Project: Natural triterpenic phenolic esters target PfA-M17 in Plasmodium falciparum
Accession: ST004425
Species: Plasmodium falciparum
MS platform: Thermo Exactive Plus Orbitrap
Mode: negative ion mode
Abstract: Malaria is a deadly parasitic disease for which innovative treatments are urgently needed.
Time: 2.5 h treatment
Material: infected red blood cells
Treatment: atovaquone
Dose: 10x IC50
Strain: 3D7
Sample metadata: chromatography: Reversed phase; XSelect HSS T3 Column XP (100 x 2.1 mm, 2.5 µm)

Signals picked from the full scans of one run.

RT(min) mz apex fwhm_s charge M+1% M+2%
1.23 567.004 1.2e7 10 1 15 6
1.23 87.045 6.8e6 4 - - -
1.24 141.016 5.8e8 5 1 0 1
1.24 223.019 1.3e8 14 1 7 1
1.24 305.022 1.0e8 14 1 9 2
1.24 156.990 5.3e7 8 1 5 9
1.24 387.025 5.2e7 12 1 11 2
1.24 320.996 3.5e7 10 1 9 7
1.24 142.019 2.8e7 6 1 2 -
1.24 402.999 2.6e7 10 1 12 7
1.24 469.028 2.5e7 12 - - -
1.24 238.993 1.9e7 10 1 6 8
1.24 485.002 1.7e7 10 1 13 -
1.27 141.016 3.6e8 2 1 0 -
1.27 184.058 8.8e6 3 1 6 -
1.27 236.064 8.4e6 4 - - -
1.28 145.061 1.0e7 2 - - -
1.28 131.046 6.3e6 2 1 9 -
1.28 102.056 6.1e6 3 1 4 -
1.29 319.093 2.4e7 2 1 11 4
1.29 227.064 6.4e6 3 1 6 -
1.29 170.043 5.7e6 3 1 5 -
1.30 145.061 4.0e7 5 1 6 1
1.30 154.062 1.7e7 4 1 7 -
1.30 131.046 1.6e7 3 1 4 -
1.30 497.171 9.5e6 3 1 14 8
1.30 284.098 8.6e6 2 - - -
1.30 298.113 6.9e6 2 1 10 -
1.30 268.103 6.1e6 2 1 9 -
1.30 325.124 6.0e6 2 1 12 -
1.31 237.090 4.9e8 2 1 9 5
1.31 131.046 1.1e7 3 1 5 -
1.31 118.051 8.6e6 5 1 4 -
1.32 383.159 1.2e7 5 1 14 4
1.32 140.011 8.4e6 2 - - -
1.33 237.090 5.3e8 3 1 9 4
1.33 475.188 4.3e7 5 1 17 9
1.34 87.045 6.9e6 6 - - -
1.36 417.153 7.9e7 8 1 15 4
1.37 420.156 1.0e7 10 - - -
1.38 179.055 2.2e7 12 1 7 1
1.38 239.076 1.3e7 13 1 9 -
1.39 168.042 8.1e6 4 - - -
1.40 378.109 7.6e6 10 1 10 5
1.41 140.011 1.8e7 2 - - -
1.43 242.079 3.7e7 16 1 8 1
1.43 114.056 6.6e6 3 1 8 1
1.44 168.042 8.6e6 13 1 4 1
1.44 140.011 1.7e7 12 - - -
1.45 145.061 9.0e6 6 - - -
1.46 114.056 8.6e6 4 1 6 1
1.49 141.016 9.8e6 8 - - -
1.57 415.182 7.3e6 6 1 18 2
1.61 141.016 1.7e7 7 - - -
1.61 116.071 9.8e6 2 1 9 -
1.63 116.071 3.0e7 2 1 3 -
1.65 116.071 3.5e7 2 1 0 -
1.67 116.071 4.1e7 3 1 0 1
1.68 198.074 1.1e7 8 1 8 1
1.70 116.071 3.1e7 3 - - -
1.72 141.016 2.4e7 3 1 6 -
1.72 128.071 1.5e7 2 1 11 -
1.77 128.071 3.0e7 4 1 0 -
1.78 210.074 6.4e6 7 1 9 1
1.78 87.045 5.8e6 4 - - -
1.82 141.016 2.7e7 11 - - -
1.82 128.071 2.0e7 2 - - -
1.84 128.071 1.2e7 4 - - -
1.85 223.019 6.8e6 21 1 7 1
1.96 141.016 2.4e7 5 - - -
2.00 141.016 2.1e7 8 - - -
2.01 87.045 5.7e6 5 - - -
2.05 148.043 2.8e7 2 1 6 5
2.07 253.085 6.6e6 4 1 9 5
2.16 387.116 9.5e6 17 1 13 2
2.17 141.016 1.7e7 10 - - -
2.22 87.045 5.8e6 6 - - -
2.36 87.045 5.7e6 5 - - -
2.41 87.045 5.6e6 4 - - -
2.44 141.016 1.3e7 7 - - -
2.44 87.045 5.9e6 4 - - -
2.49 87.045 5.7e6 4 - - -
2.52 130.087 5.2e7 2 1 4 -
2.53 212.090 6.4e6 3 1 8 -
2.55 130.087 1.2e8 3 1 6 -
2.57 212.090 5.6e6 8 1 9 1
2.58 283.163 6.3e6 7 1 13 1
2.59 130.087 1.8e8 5 1 7 -
2.63 189.051 1.4e7 8 1 0 -
2.68 253.085 6.6e6 7 1 10 4
2.70 130.087 4.5e7 3 - - -
2.70 141.016 6.7e6 2 - - -
2.72 141.016 6.7e6 11 - - -
2.73 150.041 6.5e6 4 1 5 -
2.74 130.087 1.7e8 4 - - -
2.79 130.087 2.1e8 6 1 7 -
2.79 180.066 2.8e7 2 - - -
2.82 131.090 1.2e7 6 - - -
2.85 130.087 1.3e8 5 1 0 -
2.85 180.066 6.9e7 3 1 10 1
2.89 130.087 7.2e7 3 1 0 -
2.90 146.045 7.5e7 2 - - -
2.97 315.080 8.9e6 26 1 11 -
2.99 128.035 1.9e7 3 - - -
3.00 146.045 4.0e8 5 - - -
3.02 243.098 7.6e6 9 1 0 1
3.02 135.031 5.8e6 5 - - -
3.04 135.031 5.8e6 3 1 5 -
3.07 146.045 5.8e8 5 1 0 -
3.09 128.035 2.8e7 3 - - -
3.11 128.035 3.1e7 2 1 5 1
3.11 293.098 1.7e7 14 1 12 2
3.12 146.045 6.8e8 2 1 0 1
3.13 147.048 4.3e7 14 1 14 -
3.13 87.045 6.3e6 5 - - -
3.14 128.035 3.3e7 3 1 5 -
3.16 146.045 6.7e8 3 1 0 1
3.18 229.082 5.6e7 10 1 10 1
3.18 128.035 2.6e7 6 - - -
3.18 146.048 7.9e6 3 - - -
3.20 128.035 2.2e7 3 - - -
3.21 146.045 5.2e8 6 1 0 -
3.22 147.048 2.4e7 6 - - -
3.26 128.035 1.2e7 3 1 4 -
3.33 146.045 1.5e8 7 1 0 -
3.43 146.045 4.9e7 4 - - -
3.48 146.045 2.7e7 9 - - -
3.66 132.030 3.2e7 2 1 3 -
3.69 132.030 5.9e7 4 1 6 1
3.74 132.030 7.9e7 3 - - -
3.79 382.172 7.8e6 8 1 17 2
3.82 132.030 1.1e8 6 - - -
3.85 132.030 1.3e8 2 1 4 -
3.90 137.040 6.3e6 12 - - -
3.90 133.033 5.8e6 10 1 16 1
3.91 132.030 1.3e8 4 1 0 1
3.94 132.030 1.2e8 4 1 0 -
3.96 132.030 1.3e8 11 - - -
5.33 179.055 6.5e6 7 1 7 1
5.34 195.050 1.3e7 4 - - -
5.36 241.011 1.1e7 23 1 7 -
5.39 195.050 3.8e7 3 - - -
5.45 195.050 6.2e7 5 1 6 2
5.49 135.029 5.9e6 5 1 4 1
5.54 445.052 1.9e7 28 1 12 3
5.99 141.016 5.7e6 13 1 5 -
6.18 96.969 1.2e7 4 - - -
6.20 96.969 1.0e7 4 - - -
6.23 164.071 1.1e7 2 - - -
6.24 96.969 1.9e7 2 - - -
6.28 96.969 2.9e7 2 - - -
6.28 194.946 1.3e7 4 - - -
6.31 96.969 4.8e7 2 - - -
6.32 164.071 4.7e7 5 1 10 -
6.33 96.969 5.2e7 3 - - -
6.34 194.946 3.4e7 4 - - -
6.34 176.935 1.2e7 5 - - -
6.35 96.969 6.0e7 2 - - -
6.36 164.071 3.5e7 4 - - -
6.38 96.969 7.9e7 3 - - -
6.41 96.969 1.0e8 2 - - -
6.43 96.969 1.1e8 2 - - -
6.44 96.969 1.1e8 2 - - -
6.46 96.969 1.2e8 3 - - -
6.52 96.969 1.8e8 2 - - -
6.62 96.969 2.7e8 6 - - -
6.63 87.045 5.8e6 4 - - -
6.69 96.969 3.4e8 6 - - -
6.74 96.969 3.6e8 3 - - -
6.75 87.045 6.4e6 7 - - -
6.76 96.969 3.7e8 2 - - -
6.76 194.946 2.6e8 14 - - -
6.76 176.935 6.3e7 18 - - -
6.77 96.969 4.4e8 5 - - -
6.79 87.045 6.3e6 3 - - -
6.80 96.969 4.2e8 4 - - -
6.80 194.946 2.8e8 3 - - -
6.80 176.935 6.6e7 3 - - -
6.85 96.969 4.5e8 2 - - -
6.85 87.045 6.4e6 6 - - -
6.86 96.969 4.7e8 2 - - -
6.86 194.946 3.1e8 3 - - -
6.86 176.935 7.3e7 4 - - -
6.88 96.969 4.7e8 2 1 0 -
6.90 96.969 5.1e8 2 1 0 -
6.90 176.935 8.2e7 3 1 0 1
6.91 194.946 3.4e8 3 - - -
6.94 96.969 5.4e8 3 - - -
6.96 390.899 4.3e7 41 - - -
6.96 488.876 1.3e7 41 - - -
6.96 196.950 6.0e6 5 - - -
6.98 96.969 5.5e8 6 - - -
6.99 292.922 1.9e8 23 - - -
7.00 96.969 5.3e8 5 - - -
7.01 96.969 5.5e8 2 - - -
7.01 194.946 3.6e8 10 1 0 -
7.01 176.935 8.5e7 4 - - -
7.01 87.045 6.5e6 3 1 5 -
7.03 96.969 5.0e8 2 - - -
7.04 176.935 8.6e7 8 - - -
